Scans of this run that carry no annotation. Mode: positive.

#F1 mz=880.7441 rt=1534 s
{"mz": [303.160,575.388,576.434,577.423,578.484,595.327,597.406,598.423,599.446,600.459,601.490,602.464,603.445,604.276,622.839,623.417,624.427,625.423,626.580], "height": [167,1734,1383,1535,951,140,9999,8183,5712,4516,1782,1562,111,203,181,9730,8329,1022,631]}

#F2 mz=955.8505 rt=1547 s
{"mz": [578.501,579.514,600.827,601.407,604.594,605.547,606.582,607.371,608.500,632.896,633.784,653.544,654.346,655.451,656.551,657.665,658.717,671.815,673.560,681.458,920.785,938.616], "height": [547,356,248,335,442,1118,583,268,186,257,364,252,546,1295,879,578,417,222,230,419,788,9999]}

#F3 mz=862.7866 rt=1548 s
{"mz": [549.412,561.376,563.408,563.935,565.431,575.399,577.414,577.936,588.858,589.409,591.457,603.456,827.688,845.539], "height": [351,182,9999,321,1946,2309,5214,198,151,6498,884,3571,127,2563]}

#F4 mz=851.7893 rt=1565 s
{"mz": [551.432,552.428,577.436,578.428,833.596,834.551], "height": [3144,3398,6210,9999,199,989]}

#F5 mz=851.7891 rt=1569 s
{"mz": [551.404,552.464,576.924,577.499,578.435,834.470], "height": [3447,4084,186,6386,9999,787]}

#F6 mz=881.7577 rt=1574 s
{"mz": [265.300,577.454,597.419,599.439,601.436,603.418,606.549,625.432], "height": [115,2350,359,9999,164,1583,102,7372]}

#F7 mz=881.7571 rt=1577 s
{"mz": [265.226,577.424,579.489,580.591,581.520,597.438,598.854,599.435,601.447,603.431,625.439], "height": [188,2544,168,120,110,385,191,9999,187,1743,8202]}

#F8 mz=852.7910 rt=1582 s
{"mz": [551.461,552.451,553.537,577.468,578.453,579.448,834.725,835.635], "height": [1356,3689,3669,1688,8857,9999,220,1066]}

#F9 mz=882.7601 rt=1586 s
{"mz": [265.214,575.414,577.507,578.473,597.451,598.461,599.440,600.431,601.339,602.474,603.435,604.473,625.429,626.409], "height": [162,101,2221,1930,300,352,9999,8090,150,149,1401,1544,7021,6865]}

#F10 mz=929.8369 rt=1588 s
{"mz": [319.273,546.679,602.545,603.813,630.436,632.325,634.582,895.088,911.273,912.196,912.748], "height": [650,1213,620,1992,3239,2832,1268,4687,497,2544,9999]}

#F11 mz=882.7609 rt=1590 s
{"mz": [265.248,577.472,578.451,597.407,598.436,599.436,600.426,601.548,602.524,603.469,604.448,624.839,625.440,626.425], "height": [115,2400,1505,371,219,9999,6684,110,110,1894,1086,120,7289,5414]}

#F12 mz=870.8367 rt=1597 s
{"mz": [582.428,583.517,584.489,585.505,588.426,592.563,599.592,600.401,614.646,853.621], "height": [4980,9999,1330,3296,277,138,138,280,455,532]}

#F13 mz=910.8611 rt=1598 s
{"mz": [602.407,605.662,606.699,607.547,608.375,624.547,625.587,626.552,627.490,628.440,629.587,630.273,653.617,654.422], "height": [278,3908,1369,848,602,1293,1950,5859,9008,9999,465,125,1064,1682]}

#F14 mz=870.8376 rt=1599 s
{"mz": [582.449,583.464,584.476,585.569,614.539,853.501], "height": [4606,9999,1263,1965,105,870]}

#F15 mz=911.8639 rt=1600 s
{"mz": [312.273,403.273,434.182,575.770,599.552,607.776,609.783,625.091,626.727,627.396,628.507,629.664,654.182,654.727,843.685,893.636], "height": [534,396,459,1136,1814,1235,1505,485,409,2527,9999,2489,397,446,1089,407]}

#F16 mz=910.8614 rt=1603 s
{"mz": [522.591,586.410,598.053,599.620,600.571,605.590,606.855,624.043,625.382,626.587,627.525,628.532,629.417,631.676,632.682,653.389,654.675,692.506,774.697,784.871,842.547,843.141], "height": [581,848,470,2149,2069,847,603,612,4047,5795,9999,5541,688,627,649,5532,5556,646,829,482,849,741]}

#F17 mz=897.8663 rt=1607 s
{"mz": [338.273,579.414,591.598,592.590,593.265,599.635,600.418,601.496,612.636,613.476,614.469,615.500,618.682,619.636,626.561,627.481,628.323,629.636,639.779,640.577,641.616,761.680], "height": [330,608,662,3545,1841,1272,4597,2472,493,3928,9999,8305,1861,371,6205,2832,707,371,644,2700,7944,800]}

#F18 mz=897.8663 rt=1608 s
{"mz": [577.545,592.439,593.560,599.557,600.587,601.485,605.364,612.493,613.423,614.506,615.561,619.669,625.473,626.565,627.383,639.587,640.505,641.654,655.689], "height": [301,1267,3069,4704,4013,3303,292,893,4223,5649,9999,1498,2942,2915,3130,3088,4746,6718,709]}

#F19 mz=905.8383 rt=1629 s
{"mz": [550.597,575.429,576.454,577.491,578.547,602.880,603.454,604.501,605.470,606.469,607.556,608.576,623.511,631.434,632.470,633.511,634.587,870.941,887.596,888.620], "height": [104,1356,1120,6489,6254,211,4248,4040,9999,9345,1125,684,136,6816,7856,204,270,174,1581,3049]}

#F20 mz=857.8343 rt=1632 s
{"mz": [541.546,542.448,556.564,583.522,584.506,640.566], "height": [206,8012,1870,246,9999,1401]}

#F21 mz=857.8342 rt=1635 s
{"mz": [541.402,542.456,555.527,556.476,583.595,584.507,601.450,640.552], "height": [412,9730,103,1949,199,9999,101,1749]}

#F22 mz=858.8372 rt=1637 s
{"mz": [542.487,543.465,556.463,557.484,584.540,585.504,601.511,602.568,640.593,641.569], "height": [9770,7968,1991,1654,9643,9999,164,173,1319,1931]}

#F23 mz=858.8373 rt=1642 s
{"mz": [542.441,543.453,556.429,557.581,584.480,585.506,602.514,640.582,641.584], "height": [9999,7157,1781,1627,8998,7729,110,1589,1393]}

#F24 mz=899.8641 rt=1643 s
{"mz": [535.711,583.501,599.652,601.676,602.615,614.492,831.727,882.834], "height": [2359,991,2071,901,2221,1020,408,9999]}

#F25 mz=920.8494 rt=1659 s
{"mz": [578.816,591.455,593.273,601.500,604.545,605.320,617.455,620.320,621.666,646.764,784.041,852.504,856.818,862.911,903.636], "height": [1188,308,402,657,1157,812,343,932,2685,3283,1017,768,386,9999,324]}

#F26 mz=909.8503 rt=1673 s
{"mz": [575.462,577.523,597.361,599.419,603.592,605.531,607.556,625.393,626.766,627.409,629.540,631.016,631.640,653.552,778.493], "height": [214,630,2324,3921,1296,2157,224,4941,341,9999,1306,517,783,8027,149]}

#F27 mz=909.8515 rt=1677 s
{"mz": [358.091,429.132,575.635,577.488,597.507,599.486,603.590,605.521,607.631,625.532,627.430,629.350,631.479,653.424,655.721,773.741,841.963,886.892,892.818], "height": [104,200,680,1715,3269,6108,885,3449,336,6689,9999,940,1940,7714,841,679,218,713,126]}

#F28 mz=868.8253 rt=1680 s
{"mz": [579.542,580.429,581.489], "height": [1695,9169,9999]}

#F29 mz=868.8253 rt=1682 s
{"mz": [579.490,580.461,581.489,732.834], "height": [1654,6796,9999,169]}

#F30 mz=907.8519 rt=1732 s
{"mz": [313.909,341.000,430.000,552.543,577.550,578.624,579.545,580.320,605.800,606.559,607.434,608.573,625.707,633.508,634.605,636.727,890.135,890.752], "height": [140,1131,242,519,1866,5444,126,266,777,1749,2932,6166,734,3222,9999,164,618,2846]}

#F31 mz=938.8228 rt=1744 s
{"mz": [575.542,576.585,578.379,597.534,598.458,599.406,600.472,603.596,625.712,626.596,627.674,628.595,634.776,636.448,654.649,655.593,656.607,657.490,660.379,681.599,682.576,802.596], "height": [550,376,1120,495,1360,2389,2091,287,3337,4294,293,2248,687,616,1936,4057,9999,638,861,2131,5039,287]}

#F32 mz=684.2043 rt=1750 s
{"mz": [221.133,267.000,281.162,325.108,341.033,355.062,358.278,358.809,428.944,488.984,547.869,557.779,615.821], "height": [373,438,251,147,3169,1435,407,335,9999,271,143,144,623]}

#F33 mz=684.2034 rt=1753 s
{"mz": [221.256,267.125,281.044,341.088,354.973,428.967,444.721,502.902,547.831,615.831,666.958], "height": [293,363,372,3442,1603,9999,132,162,164,561,148]}

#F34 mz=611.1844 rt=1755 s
{"mz": [221.151,221.953,267.043,267.964,281.158,282.122,283.304,285.021,338.733,354.968,355.973,371.062,372.023,474.852,488.727,542.174,542.787,564.805,592.547,593.107,593.719], "height": [420,161,1065,629,705,437,236,213,105,6928,9999,762,502,244,129,229,506,168,107,198,572]}

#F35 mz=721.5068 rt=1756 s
{"mz": [517.142,524.909,570.685,580.729,584.885,585.909,595.000,635.410,652.768,653.843,675.509], "height": [788,335,575,1146,9999,270,316,628,8959,2888,742]}

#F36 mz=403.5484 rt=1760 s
{"mz": [130.047,165.046,190.012,216.912,226.987,249.039,267.004,276.959,278.044,284.180,314.867,317.998,320.956,334.837,335.820,343.097,344.989,356.861,372.897,375.179,385.382,386.727], "height": [215,223,579,327,1428,239,2837,1489,240,2315,202,895,271,9999,1644,717,582,271,501,448,1528,104]}

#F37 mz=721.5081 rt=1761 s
{"mz": [448.822,458.953,471.418,503.043,505.909,508.959,516.680,545.455,552.869,570.819,584.738,595.000,595.818,638.498,652.693,661.089,675.273], "height": [1221,915,728,637,405,596,1137,294,867,2335,6284,296,288,1621,9999,1407,333]}

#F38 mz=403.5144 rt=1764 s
{"mz": [227.056,231.016,241.179,263.130,265.796,266.961,274.768,277.076,286.229,287.040,297.275,310.956,316.780,317.682,321.043,328.996,334.864,335.724,343.158,344.999,358.780,385.093], "height": [1691,511,391,341,961,2993,242,1848,295,1106,429,218,360,256,240,597,9999,1615,1589,721,314,609]}

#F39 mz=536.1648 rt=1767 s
{"mz": [281.010,297.095,298.278,298.795,399.865,415.157,467.790,502.866,503.482,518.742], "height": [4636,203,139,252,107,132,491,3274,126,9999]}

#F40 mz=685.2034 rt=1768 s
{"mz": [221.184,222.180,267.195,295.092,295.958,341.080,341.977,354.980,356.048,402.362,428.986,429.968,445.473,471.752,519.680,548.872,558.865,616.763,617.406,638.676,667.370,667.921], "height": [213,247,388,235,239,3156,4631,2179,890,301,9003,9999,393,521,239,1080,385,2517,269,422,247,264]}

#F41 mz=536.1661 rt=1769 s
{"mz": [280.968,297.122,341.004,399.877,467.865,489.769,502.809,503.394,518.721,519.321], "height": [5034,161,164,189,507,130,3933,130,9999,623]}

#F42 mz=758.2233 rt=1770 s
{"mz": [221.048,248.921,265.088,267.043,280.995,298.820,339.118,341.012,355.150,414.971,428.997,502.976,554.042,576.823,621.724,630.492,689.769,711.636,713.131,724.082,737.689,740.954], "height": [171,862,961,162,9999,265,418,1498,438,1438,2558,3274,207,260,1273,169,2788,271,205,462,251,162]}

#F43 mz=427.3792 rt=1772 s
{"mz": [129.052,141.155,147.049,185.184,203.135,227.009,241.001,268.109,268.902,277.025,287.040,290.994,300.913,315.332,342.045,358.798,359.985,369.085,380.846,382.990,409.431,410.103], "height": [7265,631,178,284,156,289,213,528,9999,569,4777,1301,985,692,187,4770,395,193,235,563,303,217]}

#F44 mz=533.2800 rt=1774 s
{"mz": [270.948,290.815,333.785,341.086,370.950,388.995,396.788,403.091,405.953,406.669,433.688,447.818,448.866,464.390,464.909,475.048,486.858,488.132,505.680,515.822,516.405,525.927], "height": [401,597,449,601,415,646,7289,138,429,1456,571,177,311,1265,9999,308,386,362,581,1051,322,1103]}

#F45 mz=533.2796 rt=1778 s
{"mz": [212.946,234.951,309.866,328.818,363.102,396.864,404.829,464.740,486.481,487.000,488.273,488.781,490.041,514.401,515.333], "height": [315,301,314,188,785,7001,1340,9999,1066,139,144,349,352,483,1474]}

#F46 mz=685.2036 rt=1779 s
{"mz": [221.133,249.041,267.081,268.125,295.229,296.149,340.929,342.094,355.072,356.069,358.769,359.683,428.980,430.055,446.009,467.309,513.010,534.497,548.626,582.868,616.726,648.548], "height": [284,126,203,336,132,188,2490,2912,1704,1226,156,136,5317,9999,707,104,273,100,527,142,1853,189]}

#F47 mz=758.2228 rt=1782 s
{"mz": [220.960,265.064,267.090,281.032,283.193,298.820,325.018,327.044,341.072,355.052,377.077,415.054,428.998,476.407,502.791,582.640,621.556,689.458,689.967], "height": [167,1155,382,9999,405,245,441,216,1293,493,359,710,3625,159,3376,404,1307,1330,1021]}

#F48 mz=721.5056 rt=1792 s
{"mz": [397.273,418.727,437.418,470.000,550.818,571.130,584.750,585.824,652.792,663.547,675.455], "height": [334,310,795,340,387,713,5244,1791,9999,1535,307]}

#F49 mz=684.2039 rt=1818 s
{"mz": [207.077,220.992,267.083,281.018,295.130,340.945,355.045,358.132,358.776,428.962,444.985,547.724,615.744,666.585], "height": [158,407,334,202,133,2905,1449,174,231,9999,322,483,573,116]}

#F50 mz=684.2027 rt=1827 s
{"mz": [207.141,221.141,267.065,281.039,324.944,341.033,355.041,358.701,370.778,429.060,444.821,530.639,547.898,615.721,650.571], "height": [251,190,511,502,130,3606,2027,234,127,9999,134,112,319,735,225]}

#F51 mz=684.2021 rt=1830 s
{"mz": [221.179,267.065,280.949,324.972,340.960,355.021,428.914,445.087,547.810,615.753], "height": [500,550,435,133,4157,2322,9999,244,258,466]}

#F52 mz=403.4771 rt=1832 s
{"mz": [216.901,227.093,241.225,263.092,266.006,266.983,276.883,284.286,317.953,320.783,322.219,328.859,334.906,335.989,343.116,344.976,357.091,361.226,385.167], "height": [822,382,159,737,930,2644,1532,1754,245,1005,245,336,9999,319,297,646,261,536,757]}

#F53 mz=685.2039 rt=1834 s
{"mz": [207.183,222.050,267.177,268.274,281.348,282.093,324.683,341.050,342.090,355.054,356.135,385.409,428.956,430.021,445.189,446.096,452.458,548.816,602.819,616.733,624.681,667.276], "height": [173,133,177,188,265,283,146,2629,3291,521,1992,139,6684,9999,158,167,171,1059,141,1766,146,410]}

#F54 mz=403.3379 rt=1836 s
{"mz": [159.184,174.952,188.011,190.051,226.997,251.229,265.848,266.957,276.944,283.301,284.325,317.753,328.879,334.231,334.819,335.866,343.005,345.004,361.314,368.224,385.241,393.808], "height": [480,284,435,221,878,192,1139,3974,1297,897,2267,627,568,221,9999,286,342,656,272,363,857,655]}

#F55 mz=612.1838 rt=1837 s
{"mz": [221.162,223.136,267.201,268.088,269.079,280.940,282.094,283.192,311.320,355.000,356.049,357.012,371.057,371.863,372.819,416.049,475.906,543.774,552.596,554.206,565.897,595.043], "height": [670,263,485,160,579,1003,142,1001,168,5165,4257,9999,309,147,290,166,520,352,156,206,223,213]}

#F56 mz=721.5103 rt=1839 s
{"mz": [516.909,584.581,585.914,617.818,619.863,633.321,652.592,653.273,653.775,700.545,704.585], "height": [342,7875,1277,337,801,668,9999,307,1009,355,867]}

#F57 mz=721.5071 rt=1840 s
{"mz": [283.320,286.049,422.949,561.226,584.693,595.377,638.727,644.952,652.657,653.864,675.691,703.091], "height": [528,471,660,424,8212,1348,224,516,9999,804,595,247]}

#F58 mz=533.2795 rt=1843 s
{"mz": [261.273,336.818,375.395,396.898,404.894,406.791,425.000,432.874,448.801,464.802,465.680,466.182,474.545,486.893,488.959,515.005,515.766,516.455], "height": [167,178,461,6425,1048,951,169,440,984,9999,902,160,197,995,534,829,408,259]}

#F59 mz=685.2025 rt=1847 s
{"mz": [207.050,221.150,221.830,250.132,266.847,268.013,270.007,281.076,340.963,342.000,355.063,356.131,359.379,411.221,412.778,428.971,429.955,548.761,556.806,558.986,616.644,667.794], "height": [186,689,307,218,378,251,200,604,2396,3420,1271,1448,336,156,157,6518,9999,1097,208,226,1548,377]}

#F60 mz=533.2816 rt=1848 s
{"mz": [284.219,304.818,329.182,334.727,362.917,372.859,381.000,396.879,404.743,416.778,433.042,434.000,450.273,464.049,464.724,465.727,474.772,476.695,495.091,505.091,514.913,516.273], "height": [518,153,158,234,785,444,258,7143,1039,569,415,224,202,466,9999,155,333,477,192,160,2032,1222]}

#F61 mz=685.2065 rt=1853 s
{"mz": [208.200,221.054,267.225,267.959,282.144,341.014,342.052,355.114,356.140,359.683,372.176,412.784,428.900,429.953,445.910,534.958,548.819,579.776,600.136,616.658,617.378,666.987], "height": [312,176,272,204,154,2496,1982,2237,2051,228,292,156,5961,9999,544,160,520,225,155,1781,212,643]}

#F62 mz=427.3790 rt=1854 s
{"mz": [111.124,129.020,140.840,147.134,185.196,213.145,268.995,276.982,287.071,291.040,298.920,313.103,315.267,324.364,337.185,342.031,358.841,359.900,380.991,382.957,398.905,409.240], "height": [1509,3776,637,295,521,150,9999,268,3503,1376,202,220,222,434,204,336,4731,536,258,161,183,1363]}

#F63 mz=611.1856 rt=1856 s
{"mz": [221.171,222.144,255.099,267.021,268.071,281.110,282.164,311.371,355.011,356.116,371.001,371.870,416.005,438.720,473.672,474.808,542.812,578.029,592.386,593.665], "height": [570,336,218,1067,795,815,713,157,9896,9999,267,685,131,200,101,1001,1523,448,143,175]}

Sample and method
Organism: Mus musculus
Acquired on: LTQ-FT Thermo Scientific
This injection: material: hepatocyte lipid droplets; genotype: wild type; method: TG positive mode LC-MS, LTQ ion trap; treatment: fed normal chow diet
Title: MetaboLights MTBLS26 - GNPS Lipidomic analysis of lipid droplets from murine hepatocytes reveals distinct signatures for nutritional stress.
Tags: murine
MassIVE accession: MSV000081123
